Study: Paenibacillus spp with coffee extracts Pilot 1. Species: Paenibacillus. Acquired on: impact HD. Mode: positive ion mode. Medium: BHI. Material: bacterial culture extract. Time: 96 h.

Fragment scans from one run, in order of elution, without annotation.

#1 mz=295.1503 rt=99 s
- 70.0201[5]
- 86.0546[4]
- 91.0151[32]
- 98.9370[36]
- 107.0125[11]
- 110.0357[6]
- 112.9987[4]
- 116.9509[17]
- 118.0307[6]
- 119.0142[28]
- 120.0460[6]
- 134.9629[4]
- 136.0440[100]
- 137.0498[8]
- 146.0279[6]
- 147.0134[5]
- 150.9397[6]
- 167.0619[4]
- 174.0252[4]
- 175.0604[5]
- 186.0639[4]
- 194.9749[6]
- 202.0664[4]
- 219.0908[4]
- 231.0924[14]
- 247.0879[16]
- 274.9575[4]
- 289.0892[5]

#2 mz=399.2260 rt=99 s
- 70.0211[14]
- 86.0555[14]
- 98.9373[11]
- 112.0507[13]
- 115.0526[10]
- 116.9502[6]
- 129.0331[6]
- 132.0688[8]
- 136.0434[5]
- 154.0310[7]
- 159.0616[8]
- 181.0720[13]
- 209.0692[23]
- 210.0730[6]
- 227.0831[8]
- 240.1249[9]
- 251.0946[10]
- 268.1234[9]
- 269.1049[7]
- 271.1585[10]
- 286.1354[100]
- 287.1395[11]
- 299.0734[7]
- 319.0997[8]
- 331.1050[5]
- 332.1112[9]
- 340.1740[6]
- 399.2266[52]

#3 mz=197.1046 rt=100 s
- 70.0210[47]
- 70.9132[9]
- 72.0373[15]
- 72.8935[17]
- 83.0190[11]
- 98.0216[26]
- 98.9373[49]
- 100.0376[8]
- 110.0349[37]
- 111.9918[6]
- 116.9508[25]
- 123.0080[19]
- 124.0780[57]
- 132.9261[39]
- 134.9646[7]
- 138.0346[97]
- 139.0401[10]
- 141.1072[10]
- 142.9238[9]
- 150.9384[37]
- 153.0360[18]
- 154.0442[100]
- 155.0470[7]
- 155.9452[8]
- 169.1061[25]
- 173.9598[6]
- 195.0628[22]
- 197.1048[31]

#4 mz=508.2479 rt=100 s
- 86.0556[3]
- 110.0350[100]
- 111.0385[6]
- 136.0437[4]
- 138.0347[3]
- 156.0494[6]
- 166.0334[5]
- 181.0826[8]
- 209.0803[13]
- 227.0926[53]
- 228.0957[6]
- 234.1050[3]
- 254.1322[7]
- 283.0851[3]
- 373.1896[5]
- 391.1997[32]
- 392.2024[10]
- 419.1980[13]
- 420.1971[4]
- 437.2137[5]
- 490.2363[5]
- 508.2463[38]

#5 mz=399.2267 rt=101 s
- 84.0032[5]
- 86.0560[11]
- 95.0233[5]
- 98.9355[9]
- 112.0518[11]
- 115.0519[17]
- 116.0353[6]
- 129.0349[6]
- 132.0682[8]
- 154.0329[5]
- 159.0614[7]
- 181.0703[14]
- 209.0708[24]
- 227.0819[10]
- 227.1163[9]
- 229.1319[5]
- 240.1232[6]
- 251.0952[9]
- 268.1235[7]
- 269.1093[9]
- 286.1352[100]
- 287.1385[16]
- 292.9682[12]
- 317.0833[9]
- 319.1075[5]
- 359.0793[6]
- 361.1149[6]
- 399.2247[34]

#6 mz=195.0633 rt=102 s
- 69.0007[3]
- 70.0211[8]
- 70.9149[3]
- 72.8931[7]
- 98.0214[9]
- 109.0030[6]
- 110.0352[34]
- 123.0087[16]
- 124.0777[7]
- 132.9259[17]
- 138.0345[100]
- 139.0394[6]
- 142.9226[4]
- 150.9401[12]
- 154.0437[17]
- 155.9448[3]
- 169.1053[6]
- 180.0075[4]
- 181.1067[8]
- 190.9871[4]
- 195.0639[23]

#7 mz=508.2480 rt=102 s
- 86.0555[8]
- 110.0353[100]
- 111.0384[8]
- 129.0687[4]
- 136.0457[3]
- 138.0363[5]
- 156.0458[8]
- 166.0335[6]
- 181.0805[5]
- 209.0815[11]
- 227.0927[45]
- 228.0963[7]
- 254.1340[5]
- 267.0609[5]
- 283.0914[4]
- 361.1158[3]
- 391.2009[30]
- 392.2031[3]
- 419.1972[17]
- 420.1978[4]
- 437.2087[5]
- 490.2392[4]
- 508.2478[41]

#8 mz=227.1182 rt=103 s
- 68.0050[20]
- 72.0009[14]
- 80.0076[4]
- 84.0034[4]
- 86.0195[100]
- 86.0559[17]
- 94.0252[5]
- 114.0197[43]
- 114.0562[38]
- 124.0783[3]
- 125.0374[17]
- 126.0212[6]
- 128.0732[4]
- 136.0804[46]
- 141.0342[3]
- 143.0503[13]
- 153.0726[4]
- 153.1092[15]
- 154.0943[12]
- 169.0324[4]
- 170.0413[45]
- 181.0713[9]
- 181.1077[3]
- 183.1236[4]
- 199.1203[26]
- 210.0897[5]
- 225.1013[4]
- 227.1179[91]

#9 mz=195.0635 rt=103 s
- 70.0203[6]
- 72.8943[5]
- 83.0184[9]
- 98.0214[6]
- 109.0034[4]
- 110.0347[23]
- 123.0092[17]
- 123.9733[4]
- 132.9254[16]
- 138.0344[100]
- 139.0394[7]
- 141.9870[4]
- 142.9228[3]
- 150.9391[15]
- 151.9718[4]
- 154.0446[12]
- 169.9849[5]
- 181.1080[8]
- 195.0627[32]

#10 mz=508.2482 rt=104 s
- 86.0562[9]
- 93.0062[3]
- 98.9385[5]
- 110.0351[100]
- 111.0380[6]
- 129.0718[3]
- 156.0478[8]
- 166.0332[6]
- 181.0811[4]
- 209.0812[11]
- 227.0931[45]
- 228.0969[6]
- 254.1298[3]
- 267.0608[4]
- 283.0886[3]
- 301.0930[3]
- 343.1006[4]
- 361.1197[3]
- 373.1845[3]
- 391.1990[36]
- 392.2033[8]
- 419.1944[21]
- 437.2114[6]
- 508.2478[38]

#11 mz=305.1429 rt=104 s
- 70.0222[2]
- 87.0591[2]
- 98.9367[3]
- 110.0361[3]
- 120.0462[3]
- 121.0478[2]
- 130.0324[4]
- 131.0381[3]
- 136.0423[2]
- 137.0394[3]
- 141.9888[2]
- 147.0381[2]
- 227.1179[12]
- 228.1246[2]
- 283.0804[2]
- 301.0912[2]
- 305.1430[100]

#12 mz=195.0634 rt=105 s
- 72.8936[4]
- 83.0193[9]
- 98.0220[5]
- 109.0047[5]
- 110.0358[21]
- 123.0080[18]
- 123.9733[6]
- 132.9258[13]
- 138.0344[100]
- 139.0377[7]
- 141.9864[5]
- 142.9214[4]
- 150.9394[9]
- 151.9721[6]
- 154.0448[9]
- 165.1092[4]
- 181.1069[9]
- 195.0631[24]

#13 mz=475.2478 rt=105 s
- 70.0217[6]
- 86.0559[6]
- 98.9368[7]
- 116.0380[5]
- 129.0680[6]
- 168.0367[8]
- 171.0494[6]
- 181.1060[5]
- 183.1224[7]
- 197.0799[7]
- 209.0113[5]
- 227.1171[56]
- 228.1178[10]
- 229.1347[12]
- 231.0907[7]
- 249.1020[100]
- 250.1062[15]
- 251.0644[26]
- 264.1051[5]
- 265.0685[15]
- 267.1135[29]
- 273.1101[29]
- 283.0785[16]
- 301.0889[5]
- 319.1039[26]
- 368.1707[14]
- 368.6711[11]
- 369.1741[5]

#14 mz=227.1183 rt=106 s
- 68.0048[24]
- 72.0007[19]
- 80.0076[5]
- 86.0195[100]
- 86.0562[15]
- 94.0263[4]
- 114.0194[45]
- 114.0559[43]
- 124.0783[5]
- 125.0373[15]
- 126.0207[7]
- 136.0801[51]
- 137.0835[6]
- 141.0341[4]
- 143.0502[14]
- 153.0369[3]
- 153.1094[14]
- 154.0932[11]
- 169.0346[4]
- 170.0415[50]
- 181.0708[5]
- 181.1073[5]
- 182.0909[5]
- 183.1239[4]
- 199.1199[32]
- 210.0896[5]
- 225.1019[4]
- 227.1181[80]

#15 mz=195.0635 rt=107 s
- 70.0212[6]
- 72.8940[5]
- 83.0195[5]
- 98.0216[4]
- 109.0035[5]
- 110.0349[31]
- 123.0091[16]
- 123.9727[6]
- 124.0792[4]
- 132.9258[16]
- 138.0345[100]
- 139.0370[6]
- 141.9853[5]
- 142.9245[5]
- 150.9395[13]
- 151.9752[3]
- 153.0372[4]
- 154.0448[7]
- 165.1113[3]
- 169.1050[5]
- 169.9854[4]
- 180.0080[3]
- 181.1069[11]
- 195.0631[25]

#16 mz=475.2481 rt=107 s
- 86.0183[5]
- 110.0361[5]
- 116.0361[7]
- 127.0520[6]
- 129.0676[9]
- 181.1081[5]
- 183.1228[7]
- 203.0919[5]
- 227.1171[44]
- 229.1321[8]
- 230.1325[5]
- 237.1005[6]
- 246.1118[6]
- 249.1010[100]
- 250.1072[9]
- 251.0648[29]
- 264.1031[5]
- 265.0687[7]
- 267.1123[26]
- 268.1197[6]
- 273.1119[24]
- 283.0814[7]
- 301.0909[12]
- 319.1036[17]
- 320.1140[6]
- 337.1173[5]
- 361.1184[7]
- 368.1716[11]

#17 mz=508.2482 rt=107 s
- 86.0564[13]
- 98.9373[7]
- 110.0351[100]
- 111.0378[6]
- 138.0327[3]
- 156.0471[5]
- 166.0336[4]
- 181.0827[6]
- 209.0807[14]
- 227.0921[52]
- 228.0946[5]
- 283.0871[5]
- 319.1055[9]
- 343.1065[7]
- 361.1166[10]
- 373.1873[3]
- 391.2002[25]
- 392.2021[7]
- 419.1958[15]
- 420.1963[8]
- 437.2105[4]
- 490.2340[5]
- 508.2475[36]

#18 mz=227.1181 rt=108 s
- 68.0047[25]
- 70.0207[3]
- 72.0011[18]
- 80.0070[6]
- 84.0036[4]
- 86.0194[100]
- 86.0559[16]
- 94.0248[5]
- 114.0195[48]
- 114.0557[50]
- 124.0782[6]
- 125.0369[14]
- 126.0220[7]
- 128.0723[4]
- 136.0801[55]
- 141.0340[3]
- 143.0504[11]
- 153.1092[21]
- 154.0930[12]
- 166.0945[3]
- 169.0325[6]
- 170.0410[47]
- 181.0708[6]
- 181.1079[6]
- 182.0916[8]
- 199.1198[34]
- 210.0901[6]
- 227.1176[94]

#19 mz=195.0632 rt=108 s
- 70.0209[7]
- 72.8928[4]
- 83.0189[6]
- 98.0231[3]
- 98.9372[3]
- 109.0036[6]
- 110.0347[29]
- 123.0092[16]
- 123.9735[6]
- 132.9250[14]
- 138.0347[100]
- 139.0371[7]
- 150.9391[15]
- 151.9741[4]
- 154.0433[10]
- 155.9451[4]
- 165.1130[3]
- 169.1065[3]
- 181.1077[10]
- 195.0633[22]

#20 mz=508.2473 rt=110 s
- 86.0557[8]
- 98.9367[30]
- 110.0352[100]
- 111.0381[7]
- 116.9500[10]
- 136.0434[5]
- 138.0373[4]
- 156.0477[9]
- 166.0333[5]
- 209.0817[12]
- 227.0931[56]
- 254.1324[4]
- 267.0594[6]
- 277.0878[4]
- 283.0804[9]
- 299.0765[4]
- 301.0919[18]
- 319.1039[26]
- 325.0944[11]
- 343.1044[23]
- 361.1177[23]
- 362.1199[4]
- 373.1902[5]
- 391.1989[22]
- 392.2007[6]
- 419.1975[17]
- 437.2040[5]
- 508.2467[35]

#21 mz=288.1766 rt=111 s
- 69.0258[6]
- 70.0207[4]
- 72.0375[9]
- 84.0395[5]
- 86.0198[6]
- 86.0559[100]
- 98.9373[4]
- 116.0347[7]
- 118.0512[21]
- 120.0469[4]
- 129.0689[36]
- 136.0846[3]
- 143.0883[17]
- 156.0507[3]
- 171.0850[3]
- 175.0813[15]
- 181.1063[4]
- 199.1213[7]
- 227.1176[44]
- 228.1209[6]
- 265.0675[3]
- 283.0807[8]

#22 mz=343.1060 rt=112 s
- 84.0399[5]
- 98.9376[100]
- 110.0339[5]
- 116.9503[48]
- 120.0459[8]
- 129.0710[4]
- 130.9688[6]
- 134.9641[17]
- 143.0477[4]
- 152.9783[5]
- 155.0537[5]
- 181.1070[6]
- 223.0531[6]
- 241.0648[7]
- 259.0775[14]
- 265.0655[7]
- 272.0664[5]
- 277.0897[30]
- 281.0457[8]
- 283.0814[18]
- 289.0972[4]
- 295.1016[5]
- 299.0807[7]
- 301.0908[27]
- 317.0841[7]
- 319.1051[39]
- 320.1067[6]
- 343.1010[8]

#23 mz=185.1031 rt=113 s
- 67.0083[5]
- 69.0258[23]
- 70.0201[8]
- 72.0008[18]
- 84.0396[18]
- 86.0558[100]
- 95.0213[7]
- 98.9381[19]
- 100.9726[13]
- 109.0404[6]
- 112.0752[36]
- 112.9992[30]
- 116.0230[7]
- 116.9528[10]
- 118.9850[14]
- 119.9841[6]
- 120.9453[6]
- 120.9720[9]
- 128.0254[21]
- 138.9891[9]
- 140.0751[10]
- 141.9874[5]
- 144.9752[9]
- 160.0026[8]
- 162.9915[9]
- 181.0055[8]
- 183.0667[11]
- 185.1015[12]

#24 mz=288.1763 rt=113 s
- 69.0251[6]
- 70.0205[4]
- 72.0372[13]
- 86.0557[100]
- 118.0514[20]
- 129.0691[33]
- 143.0872[9]
- 175.0807[14]
- 227.1178[17]
- 228.1223[4]

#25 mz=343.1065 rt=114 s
- 72.0374[4]
- 84.0389[5]
- 86.0554[9]
- 98.9373[100]
- 116.9513[34]
- 129.0692[5]
- 130.9688[5]
- 134.9653[13]
- 143.0889[8]
- 143.9420[4]
- 167.9485[4]
- 209.1134[4]
- 223.9920[4]
- 225.0441[5]
- 257.0427[4]
- 259.0785[8]
- 265.0664[6]
- 273.0936[6]
- 277.0915[11]
- 281.0474[5]
- 283.0815[20]
- 299.0517[6]
- 301.0910[29]
- 317.0642[5]
- 319.1036[33]
- 320.1033[5]
- 337.1165[4]
- 343.1057[9]

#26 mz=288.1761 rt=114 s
- 69.0255[8]
- 72.0369[13]
- 86.0557[100]
- 87.0595[4]
- 118.0512[24]
- 129.0693[28]
- 143.0866[6]
- 171.0864[4]
- 175.0806[10]
- 227.1181[13]

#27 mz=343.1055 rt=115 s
- 70.0198[6]
- 84.0387[7]
- 86.0188[5]
- 86.0559[7]
- 98.9369[100]
- 99.9378[5]
- 116.9506[51]
- 120.0470[11]
- 129.0666[11]
- 134.9644[30]
- 152.9762[7]
- 155.0516[6]
- 223.0532[5]
- 227.1177[10]
- 241.0637[7]
- 257.0444[5]
- 259.0784[5]
- 265.0686[13]
- 277.0903[9]
- 278.1039[5]
- 281.0445[8]
- 283.0796[18]
- 299.0543[18]
- 301.0933[34]
- 317.0693[8]
- 319.1041[45]
- 320.1093[7]
- 343.1064[18]

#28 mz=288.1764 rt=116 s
- 69.0255[8]
- 72.0373[13]
- 86.0555[100]
- 87.0586[4]
- 118.0513[22]
- 129.0693[28]
- 143.0861[5]
- 171.0846[5]
- 175.0810[11]
- 227.1180[12]

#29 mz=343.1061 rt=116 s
- 70.0208[7]
- 84.0387[8]
- 86.0562[11]
- 98.9377[100]
- 110.0341[7]
- 116.9509[53]
- 120.0473[7]
- 122.0635[7]
- 129.0682[10]
- 134.9640[19]
- 152.9775[13]
- 175.0897[6]
- 194.0015[8]
- 223.0577[7]
- 227.1174[8]
- 259.0759[11]
- 265.0719[9]
- 277.0901[10]
- 281.0391[8]
- 283.0779[11]
- 299.0512[19]
- 301.0914[41]
- 317.0663[11]
- 319.1046[64]
- 320.1086[8]
- 325.1013[7]
- 341.0716[7]
- 343.1038[9]

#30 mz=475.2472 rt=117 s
- 86.0556[3]
- 98.9363[5]
- 129.0701[5]
- 136.0427[3]
- 227.1180[18]
- 228.1220[4]
- 229.1340[3]
- 237.0996[3]
- 249.1019[100]
- 250.1069[7]
- 264.1065[4]
- 267.1121[6]
- 283.0818[7]
- 301.0916[12]
- 319.1062[8]
- 343.1026[5]
- 378.1150[6]
- 473.2314[3]

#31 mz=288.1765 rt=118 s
- 69.0261[8]
- 72.0369[12]
- 86.0560[100]
- 87.0593[6]
- 118.0507[17]
- 129.0692[27]
- 130.0315[5]
- 143.0882[6]
- 175.0811[15]
- 227.1170[12]

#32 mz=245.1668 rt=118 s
- 69.0258[16]
- 70.0211[7]
- 84.0380[6]
- 86.0553[100]
- 98.9365[12]
- 100.9695[4]
- 102.9306[4]
- 103.0180[9]
- 115.0512[3]
- 120.0467[16]
- 124.0778[3]
- 125.0364[11]
- 144.9764[4]
- 153.0371[4]
- 153.0722[4]
- 154.0440[34]
- 155.0469[3]
- 170.0330[4]
- 181.0705[35]
- 182.0703[4]

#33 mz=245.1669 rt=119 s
- 69.0251[9]
- 70.0214[5]
- 84.0030[4]
- 84.0400[5]
- 86.0558[100]
- 98.9370[5]
- 116.9503[4]
- 120.0465[11]
- 125.0378[5]
- 154.0449[9]
- 181.0721[15]

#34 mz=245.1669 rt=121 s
- 69.0251[12]
- 70.0230[3]
- 86.0559[100]
- 98.9389[4]
- 120.0464[8]
- 125.0351[6]
- 154.0443[8]
- 181.0716[10]

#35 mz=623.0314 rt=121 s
- 269.9199[6]
- 287.9320[5]
- 289.9279[6]
- 290.9120[5]
- 291.9221[5]
- 311.9340[4]
- 329.9448[4]
- 331.9411[13]
- 333.9371[4]
- 351.9485[10]
- 353.9448[6]
- 373.9545[4]
- 393.9616[27]
- 395.9583[6]
- 411.9751[4]
- 413.9684[18]
- 415.9636[14]
- 455.9809[20]
- 457.9784[6]
- 475.9887[23]
- 477.9843[41]
- 478.9815[4]
- 540.0031[100]
- 541.0063[10]
- 558.0142[34]
- 623.0312[97]

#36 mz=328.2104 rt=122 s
- 70.0206[27]
- 72.0375[23]
- 86.0557[100]
- 87.0614[5]
- 98.0205[5]
- 98.9373[24]
- 101.0341[5]
- 110.0352[10]
- 116.0352[75]
- 116.9510[10]
- 117.0380[4]
- 120.0467[4]
- 123.0429[6]
- 134.9617[6]
- 158.0253[4]
- 183.1238[9]
- 185.1392[55]
- 186.1453[6]
- 195.0602[6]
- 219.0214[6]
- 229.1339[6]
- 255.0466[7]
- 273.0586[9]
- 274.0612[5]
- 285.0507[8]
- 302.0955[6]
- 303.0517[7]
- 304.0516[5]

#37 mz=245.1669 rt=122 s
- 69.0254[13]
- 70.0214[5]
- 84.0026[4]
- 86.0560[100]
- 87.0599[4]
- 98.0235[3]
- 98.9364[4]
- 120.0455[13]
- 125.0374[4]
- 154.0453[9]
- 172.0841[3]
- 181.0713[11]

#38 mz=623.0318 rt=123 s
- 125.9576[4]
- 245.9189[3]
- 269.9198[5]
- 287.9317[5]
- 289.9282[8]
- 290.9123[4]
- 291.9232[4]
- 311.9335[5]
- 329.9451[4]
- 331.9422[12]
- 333.9389[4]
- 351.9491[10]
- 353.9438[4]
- 373.9550[4]
- 393.9619[22]
- 395.9575[4]
- 413.9686[15]
- 415.9655[13]
- 455.9821[18]
- 457.9778[6]
- 475.9891[24]
- 477.9842[38]
- 540.0035[100]
- 541.0052[9]
- 558.0145[34]
- 559.0186[4]
- 623.0317[90]

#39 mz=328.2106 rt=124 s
- 70.0211[41]
- 72.0359[14]
- 86.0559[63]
- 98.9377[21]
- 110.0357[6]
- 116.0355[100]
- 116.9525[16]
- 120.0463[15]
- 121.0498[5]
- 134.9634[10]
- 181.0703[8]
- 183.1230[17]
- 185.1389[63]
- 197.0809[5]
- 219.0203[8]
- 229.1327[10]
- 237.0353[18]
- 255.0458[25]
- 256.0497[5]
- 267.0342[10]
- 273.0594[24]
- 274.0617[8]
- 284.0824[5]
- 285.0441[12]
- 302.0999[6]
- 303.0555[21]
- 304.0665[5]
- 321.1152[5]

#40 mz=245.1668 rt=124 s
- 69.0263[9]
- 70.0220[7]
- 84.0386[3]
- 86.0557[100]
- 87.0609[3]
- 98.0201[3]
- 98.9368[7]
- 110.0355[3]
- 116.9509[3]
- 120.0465[17]
- 125.0379[6]
- 154.0450[13]
- 181.0712[11]

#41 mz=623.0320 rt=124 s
- 125.9579[4]
- 269.9197[4]
- 287.9316[5]
- 289.9270[8]
- 290.9115[5]
- 291.9229[4]
- 329.9448[4]
- 331.9406[14]
- 333.9373[4]
- 351.9483[9]
- 353.9449[4]
- 373.9546[5]
- 393.9621[24]
- 395.9575[4]
- 413.9687[15]
- 415.9645[14]
- 455.9810[22]
- 457.9770[6]
- 475.9893[22]
- 477.9845[37]
- 478.9783[4]
- 540.0032[100]
- 541.0053[10]
- 558.0141[32]
- 623.0316[96]

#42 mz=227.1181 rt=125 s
- 68.0051[3]
- 70.0206[5]
- 84.0031[3]
- 86.0198[4]
- 86.0559[3]
- 98.0223[4]
- 124.0788[4]
- 125.0372[51]
- 153.0725[13]
- 153.1089[5]
- 181.0709[100]
- 182.0742[3]

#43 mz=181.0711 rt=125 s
- 68.0037[5]
- 70.0206[16]
- 84.0024[6]
- 97.0384[5]
- 98.9370[40]
- 102.9336[4]
- 108.0092[5]
- 111.0550[4]
- 115.0192[4]
- 116.9522[10]
- 125.0367[77]
- 126.0429[5]
- 134.9655[6]
- 151.0943[4]
- 153.0728[11]
- 153.1120[4]
- 168.0398[4]
- 181.0713[100]

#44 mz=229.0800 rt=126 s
- 70.0212[6]
- 84.0035[4]
- 125.0374[60]
- 126.0406[4]
- 153.0727[11]
- 181.0713[100]
- 182.0742[6]

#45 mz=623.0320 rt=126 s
- 125.9582[4]
- 269.9182[6]
- 287.9328[6]
- 289.9268[7]
- 290.9123[4]
- 291.9239[4]
- 329.9465[5]
- 331.9405[14]
- 351.9491[10]
- 352.9339[5]
- 353.9463[6]
- 373.9552[5]
- 391.9657[4]
- 393.9616[25]
- 395.9575[4]
- 413.9695[16]
- 415.9647[14]
- 455.9813[22]
- 457.9785[7]
- 475.9883[26]
- 477.9849[39]
- 478.9828[4]
- 540.0036[100]
- 541.0042[10]
- 558.0147[38]
- 623.0324[96]

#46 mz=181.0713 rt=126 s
- 70.0212[17]
- 84.0033[9]
- 97.0392[4]
- 98.0222[6]
- 98.9372[23]
- 116.9511[14]
- 125.0373[100]
- 126.0400[6]
- 153.0738[9]
- 153.1097[5]
- 181.0712[75]

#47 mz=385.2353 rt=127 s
- 70.0213[23]
- 86.0564[10]
- 98.9372[49]
- 116.9516[15]
- 127.0536[9]
- 134.9652[12]
- 169.1053[18]
- 183.1232[59]
- 184.1251[9]
- 189.0997[13]
- 197.1051[17]
- 211.1211[23]
- 229.1320[13]
- 237.0359[14]
- 255.0460[18]
- 265.0680[10]
- 267.0296[26]
- 273.0580[25]
- 283.0801[18]
- 285.0419[35]
- 286.1600[40]
- 301.0921[35]
- 303.0534[100]
- 304.0569[8]
- 319.1039[46]
- 321.0673[10]
- 343.1054[9]
- 345.0674[16]

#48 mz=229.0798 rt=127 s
- 70.0210[6]
- 84.0030[4]
- 125.0372[60]
- 153.0726[12]
- 181.0710[100]
- 182.0738[6]

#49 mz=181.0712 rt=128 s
- 70.0216[17]
- 84.0039[8]
- 97.0380[4]
- 98.0213[7]
- 98.9375[19]
- 116.9499[8]
- 125.0373[100]
- 126.0414[7]
- 134.9660[3]
- 153.0728[18]
- 181.0705[73]

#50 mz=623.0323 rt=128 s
- 269.9198[5]
- 287.9314[5]
- 289.9274[7]
- 290.9109[5]
- 291.9235[5]
- 311.9333[4]
- 329.9440[5]
- 331.9407[13]
- 349.9516[4]
- 351.9487[9]
- 353.9441[5]
- 373.9526[4]
- 393.9617[25]
- 395.9585[4]
- 413.9694[16]
- 415.9646[14]
- 455.9814[20]
- 457.9771[7]
- 475.9886[24]
- 477.9838[39]
- 540.0029[100]
- 541.0050[9]
- 558.0142[35]
- 559.0157[4]
- 623.0313[94]

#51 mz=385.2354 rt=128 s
- 70.0209[33]
- 86.0559[9]
- 98.9373[36]
- 116.9510[18]
- 127.0533[7]
- 134.9666[9]
- 169.1062[24]
- 181.0726[8]
- 183.1235[75]
- 189.0981[13]
- 197.1040[17]
- 211.1203[27]
- 229.1338[14]
- 237.0357[10]
- 255.0458[12]
- 265.0684[8]
- 267.0314[14]
- 273.0584[23]
- 283.0807[18]
- 285.0430[40]
- 286.1591[38]
- 301.0919[25]
- 303.0537[100]
- 304.0570[8]
- 319.1051[37]
- 320.1041[8]
- 343.1035[12]
- 345.0696[10]
